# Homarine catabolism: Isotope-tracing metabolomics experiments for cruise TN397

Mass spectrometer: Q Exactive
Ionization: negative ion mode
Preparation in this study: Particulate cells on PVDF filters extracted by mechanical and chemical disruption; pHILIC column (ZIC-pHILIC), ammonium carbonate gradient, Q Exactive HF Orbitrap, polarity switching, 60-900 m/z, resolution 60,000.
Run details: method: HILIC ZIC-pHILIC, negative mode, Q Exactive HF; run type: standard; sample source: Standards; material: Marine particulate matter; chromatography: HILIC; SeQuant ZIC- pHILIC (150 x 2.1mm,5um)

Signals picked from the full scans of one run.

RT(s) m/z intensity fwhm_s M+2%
179 279.057 8.0e4 20 -
179 285.073 7.3e4 28 -
179 114.935 6.7e4 7 -
179 211.912 4.7e4 21 -
180 304.079 3.1e5 27 -
181 141.001 8.3e4 41 -
181 87.019 7.3e4 9 -
181 91.039 6.1e4 42 -
181 134.894 5.5e4 7 -
181 111.044 4.3e4 12 -
182 96.984 4.1e4 24 -
182 147.056 4.0e4 4 -
183 178.062 5.9e4 7 -
183 227.202 4.9e4 5 -
183 115.006 3.9e4 8 -
184 96.976 1.5e5 32 -
184 213.074 1.0e5 5 -
184 452.172 6.2e4 22 -
185 61.002 2.8e5 7 -
185 277.060 1.7e5 18 -
187 114.935 9.9e4 7 -
187 147.011 5.0e4 14 -
188 213.089 8.9e4 11 -
188 116.933 5.0e4 7 -
189 80.916 3.9e5 51 -
189 228.070 5.1e4 16 -
190 91.039 5.6e4 5 -
190 227.099 5.6e4 21 -
190 108.045 4.6e4 25 -
190 137.071 6.1e4 7 -
191 214.081 9.6e4 14 -
192 76.987 4.4e5 5 -
192 61.027 1.0e5 17 -
192 255.100 4.9e4 12 -
193 131.043 4.5e4 11 -
194 98.024 2.4e5 76 -
194 199.074 9.0e4 22 -
194 146.046 8.3e4 7 -
194 211.074 7.5e4 12 -
194 101.035 7.2e4 89 -
194 80.024 7.1e4 14 -
194 230.105 6.2e4 18 -
194 88.039 6.1e4 42 -
194 249.178 5.5e4 15 -
194 106.097 4.9e4 9 -
194 103.029 3.8e4 7 -
195 61.998 1.5e5 40 -
195 138.030 7.8e4 16 -
195 176.057 6.2e4 16 -
195 137.054 4.2e4 15 -
196 213.089 1.2e5 18 -
196 189.089 5.9e4 14 -
196 147.056 4.8e4 24 -
196 473.284 4.3e4 5 -
196 97.003 3.8e4 9 -
197 61.001 4.7e5 6 -
197 117.019 8.8e4 13 -
198 90.970 6.4e4 15 -
199 61.017 3.9e5 10 -
199 243.100 5.9e4 24 -
199 141.066 5.5e4 10 -
200 97.065 5.6e4 28 -
200 201.089 5.5e4 28 -
200 187.098 5.0e4 5 -
200 79.956 4.2e4 12 -
200 66.009 4.8e5 5 -
200 129.055 2.2e5 79 -
200 93.028 7.3e4 28 -
200 137.071 5.9e4 7 -
200 200.057 4.6e4 10 -
201 139.070 7.1e4 22 -
201 221.155 5.8e4 25 -
201 218.105 5.3e4 16 -
201 227.105 5.0e4 18 -
201 237.089 4.8e4 9 -
201 132.020 4.3e4 14 -
202 178.062 6.4e4 18 -
202 108.045 5.4e4 11 -
202 132.039 4.9e4 13 -
204 129.030 4.9e4 21 -
205 238.128 6.2e4 10 -
206 148.070 5.8e4 6 -
206 199.170 5.4e4 9 -
207 61.027 8.9e4 10 -
207 125.071 7.4e4 43 -
207 68.024 5.8e4 6 -
207 91.039 4.7e4 14 -
207 103.029 4.2e4 13 -
207 160.070 4.1e4 10 -
207 115.014 3.9e4 13 -
210 66.017 5.8e4 6 -
211 141.055 5.8e4 41 -
211 172.070 4.5e4 5 -
213 185.045 1.0e5 22 -
213 196.063 8.9e4 19 -
213 61.027 8.7e4 12 -
213 117.020 8.7e4 11 -
213 211.074 8.0e4 39 -
213 227.105 7.1e4 8 -
213 111.044 5.7e4 7 -
213 165.041 4.6e4 6 -
215 99.055 6.0e4 12 -
216 134.072 2.5e5 12 -
216 117.020 1.1e5 7 -
216 146.046 1.1e5 5 -
216 119.035 9.1e4 14 -
216 176.057 8.1e4 14 -
216 132.020 7.3e4 10 -
216 199.170 6.1e4 9 -
216 134.054 5.1e4 6 -
216 193.073 5.0e4 29 -
216 107.060 4.1e4 5 -
217 146.054 9.6e4 17 -
217 93.028 7.7e4 12 -
217 108.032 6.1e4 11 -
217 124.059 4.1e4 8 -
218 61.037 7.0e4 14 -
218 221.155 6.2e4 13 -
218 80.011 5.3e4 17 -
218 115.006 3.8e4 9 -
219 78.918 3.3e5 53 -
220 61.036 9.9e4 26 -
220 135.970 9.4e4 23 -
220 222.970 3.9e4 7 -
220 146.024 3.9e4 10 -
221 143.071 5.1e4 5 -
221 251.098 4.7e4 4 -
222 68.024 9.1e4 23 -
222 90.970 5.1e4 20 -
223 96.056 4.2e5 30 -
223 146.072 4.0e5 8 -
223 172.062 3.6e5 5 -
223 89.013 3.5e5 7 -
223 116.024 3.5e5 5 -
223 149.046 3.5e5 5 -
223 135.067 3.4e5 5 -
223 121.040 3.4e5 5 -
223 93.008 3.3e5 8 -
223 161.083 2.9e5 5 -
223 119.061 2.8e5 5 -
223 133.040 2.5e5 5 -
223 160.051 2.4e5 5 -
223 148.062 2.4e5 5 -
223 161.046 2.4e5 6 -
223 146.035 2.2e5 5 -
223 158.047 2.1e5 5 -
223 137.035 1.9e5 5 -
223 198.078 1.9e5 7 -
223 187.062 1.7e5 5 -
223 174.078 1.7e5 5 -
223 185.083 1.6e5 5 -
223 156.056 1.6e5 4 -
223 216.089 1.6e5 5 -
223 135.030 1.5e5 5 -
223 183.067 1.5e5 6 -
223 210.078 1.4e5 5 -
223 164.082 1.4e5 8 -
223 176.082 1.4e5 6 -
223 188.058 1.4e5 7 -
223 174.067 1.3e5 6 -
223 93.020 1.3e5 7 -
223 203.094 1.3e5 8 -
223 164.046 1.2e5 5 -
223 117.020 1.2e5 10 -
223 147.031 1.1e5 9 -
223 117.045 1.1e5 18 -
223 110.071 9.4e4 14 -
223 179.057 9.3e4 5 -
223 187.073 9.2e4 5 -
223 237.090 9.2e4 8 -
223 155.036 9.1e4 17 -
223 139.062 8.5e4 16 -
223 228.089 8.2e4 14 -
223 159.031 8.1e4 5 -
223 178.073 7.9e4 14 -
223 135.039 7.7e4 4 -
223 201.089 7.6e4 33 -
223 243.100 7.6e4 5 -
223 169.051 7.6e4 18 -
223 218.105 7.6e4 14 -
223 151.051 7.5e4 89 -
223 196.063 7.4e4 28 -
223 112.014 7.3e4 25 -
223 178.062 7.2e4 12 -
223 82.960 7.1e4 57 -
223 189.089 6.8e4 18 -
223 137.071 6.7e4 22 -
223 105.983 6.6e4 6 -
223 227.105 6.5e4 5 -
223 242.105 6.4e4 10 -
223 230.105 6.3e4 14 -
223 154.061 6.3e4 16 -
223 96.044 6.3e4 49 -
223 158.035 6.3e4 10 -
223 126.030 6.2e4 15 -
223 164.057 6.1e4 14 -
223 191.057 5.9e4 5 -
223 96.019 5.8e4 22 -
223 182.047 5.6e4 12 -
223 170.047 5.5e4 8 -
223 199.062 4.8e4 14 -
223 97.003 4.6e4 11 -
224 142.040 1.0e5 8 -
224 213.089 9.9e4 13 -
224 115.029 8.8e4 14 -
224 110.957 8.4e4 6 -
224 141.001 8.2e4 29 -
224 110.975 8.2e4 7 -
224 172.070 8.0e4 6 -
224 114.935 8.0e4 29 -
224 171.139 6.6e4 24 -
224 119.048 5.3e4 9 -
224 227.202 3.8e4 7 -
225 149.083 8.1e4 14 -
225 100.003 5.7e4 37 -
225 126.066 4.7e4 8 -
227 146.965 6.1e4 25 -
228 117.091 4.5e4 9 -
229 210.059 1.3e5 21 -
229 134.894 6.0e4 33 -
229 61.027 9.0e4 32 -
229 165.041 5.6e4 9 -
229 78.966 4.7e4 5 -
230 116.042 8.2e4 38 -
230 115.014 4.6e4 6 -
231 214.080 1.1e5 15 -
231 230.105 5.7e4 4 -
231 228.089 5.4e4 13 -
231 199.170 4.9e4 10 -
232 250.095 4.8e5 27 -
232 336.328 8.8e4 23 -
232 227.093 4.6e4 33 -
233 61.036 1.0e5 15 -
233 97.028 5.8e4 20 -
233 182.047 5.4e4 6 -
234 170.996 9.2e4 77 -
234 132.039 4.6e4 6 -
235 119.035 1.3e5 9 -
235 135.043 1.1e5 30 -
235 117.020 1.1e5 10 -
235 213.089 9.9e4 10 -
235 187.073 9.1e4 14 -
235 237.089 5.7e4 7 -
235 191.057 5.7e4 6 -
235 147.056 5.1e4 9 -
235 119.043 4.7e4 10 -
236 104.024 1.9e5 10 -
236 87.008 1.7e5 13 -
236 94.004 8.2e4 31 -
236 121.059 7.5e4 31 -
236 80.024 6.1e4 8 -
236 137.054 5.2e4 17 -
238 119.048 3.8e4 5 -
239 61.027 1.1e5 20 -
239 214.081 1.0e5 12 -
239 164.057 6.6e4 11 -
239 93.028 6.5e4 29 -
239 126.030 6.5e4 22 -
239 264.109 6.2e4 14 -
239 157.012 6.1e4 14 -
239 172.071 4.0e4 11 -
240 135.050 2.7e5 24 -
240 132.019 6.6e4 8 -
240 117.055 5.9e4 16 -
240 114.935 5.9e4 5 -
240 88.039 4.8e4 13 -
241 93.020 5.1e4 6 -
243 221.155 6.3e4 29 -
243 85.003 5.3e4 13 -
243 96.019 4.7e4 9 -
247 193.073 4.7e4 6 -
247 80.011 3.9e4 8 -
247 61.001 4.5e5 7 -
247 218.105 4.3e4 8 -
248 61.036 1.1e5 15 -
248 95.975 6.8e4 55 -
248 171.138 5.7e4 24 -
249 122.035 3.9e5 5 -
250 74.993 6.7e4 16 -
250 117.928 5.6e4 18 -
251 115.006 4.0e4 8 -
252 76.987 3.2e5 5 -
253 242.105 4.7e4 6 -
253 141.066 4.3e4 6 -
253 132.019 4.0e4 6 -
254 131.071 1.9e5 63 -
254 293.177 7.7e4 121 -
254 241.084 7.4e4 9 -
254 176.057 5.9e4 5 -
255 149.083 6.9e4 16 -
255 237.090 4.4e4 8 -
256 61.004 1.1e5 19 -
257 151.051 4.7e4 10 -
257 211.074 6.7e4 5 -
257 134.054 6.5e4 20 -
257 119.043 5.6e4 8 -
257 139.062 5.5e4 8 -
258 228.089 6.5e4 18 -
258 189.089 4.6e4 8 -
261 191.057 6.8e4 12 -
261 77.969 5.8e4 10 -
264 142.050 6.0e4 18 -
265 76.987 4.3e5 12 -
265 93.045 1.3e5 8 -
265 168.050 1.2e5 36 -
265 138.030 1.2e5 16 -
265 213.089 1.1e5 30 -
265 80.024 8.7e4 23 -
265 94.004 8.4e4 24 -
265 96.045 6.6e4 22 -
265 101.042 5.2e4 23 -
266 61.036 1.2e5 9 -
266 292.141 7.2e4 6 -
267 74.032 2.4e5 32 -
267 230.105 6.4e4 34 -
268 158.072 1.1e5 66 -
268 61.027 9.7e4 14 -
268 230.140 4.8e4 8 -
269 139.051 1.2e5 23 -
269 204.089 9.7e4 43 -
269 176.082 9.3e4 24 -
269 193.073 8.5e4 17 -
269 154.061 7.9e4 13 -
269 169.051 7.9e4 15 -
269 112.039 7.0e4 24 -
269 125.071 6.9e4 17 -
269 178.073 6.4e4 14 -
269 107.061 5.4e4 8 -
269 129.045 5.3e4 11 -
269 172.070 4.5e4 6 -
270 243.100 5.3e4 6 -
271 239.140 7.4e4 91 -
271 126.030 5.4e4 11 -
272 162.067 3.7e5 8 -
272 166.062 1.0e5 12 -
272 178.062 6.8e4 12 -
272 200.057 6.3e4 10 -
272 93.028 6.0e4 10 -
273 65.997 3.8e5 23 -
273 110.043 1.4e5 15 -
273 79.029 1.2e5 22 -
273 191.094 1.1e5 28 -
273 199.074 1.1e5 25 -
273 221.155 7.6e4 10 -
274 380.715 3.7e5 7 -
274 226.830 1.1e5 7 -
275 100.003 6.9e4 15 -
276 316.740 1.5e5 14 -
276 255.948 1.1e5 9 -
276 164.046 9.8e4 61 -
276 114.935 9.3e4 23 -
276 100.970 8.9e4 12 -
276 77.969 7.4e4 8 -
276 101.042 6.9e4 16 -
276 179.057 6.7e4 23 -
276 78.966 6.5e4 7 -
276 227.091 6.2e4 26 -
276 91.039 6.1e4 16 -
276 222.970 5.4e4 13 -
276 110.071 7.0e4 14 -
276 264.109 5.5e4 10 -
277 122.035 4.7e5 15 -
277 76.987 2.9e5 5 -
277 213.074 9.7e4 16 -
278 68.024 1.1e5 11 -
278 143.035 1.0e5 21 -
278 318.738 6.8e4 11 -
278 88.047 4.4e4 11 -
279 131.044 4.9e4 5 -
280 230.140 8.3e4 26 -
281 61.001 4.6e5 9 -
281 103.028 1.7e5 40 -
283 95.975 6.9e4 21 -
283 239.113 4.2e4 20 -
284 248.767 7.0e4 6 -
284 112.014 4.8e4 5 -
285 136.034 1.8e5 19 -
285 134.055 6.6e4 14 -
285 87.019 5.6e4 8 -
285 101.078 5.6e4 6 -
285 74.993 6.4e4 7 -
285 171.139 5.5e4 30 -
286 90.970 6.6e4 7 -
286 176.057 5.9e4 6 -
287 210.059 6.5e4 16 -
289 116.934 4.3e4 16 -
290 61.027 9.6e4 5 -
290 164.107 4.9e4 14 -
292 293.177 5.3e4 25 -
293 100.762 4.1e4 9 -
294 292.141 1.3e5 42 -
294 61.036 1.2e5 35 -
294 121.059 7.4e4 5 -
295 179.057 5.9e4 18 -
295 98.035 1.7e5 9 -
295 94.040 1.6e5 12 -
295 142.050 6.5e4 15 -
296 203.094 1.1e5 31 -
296 131.043 1.0e5 5 -
296 93.028 1.0e5 10 -
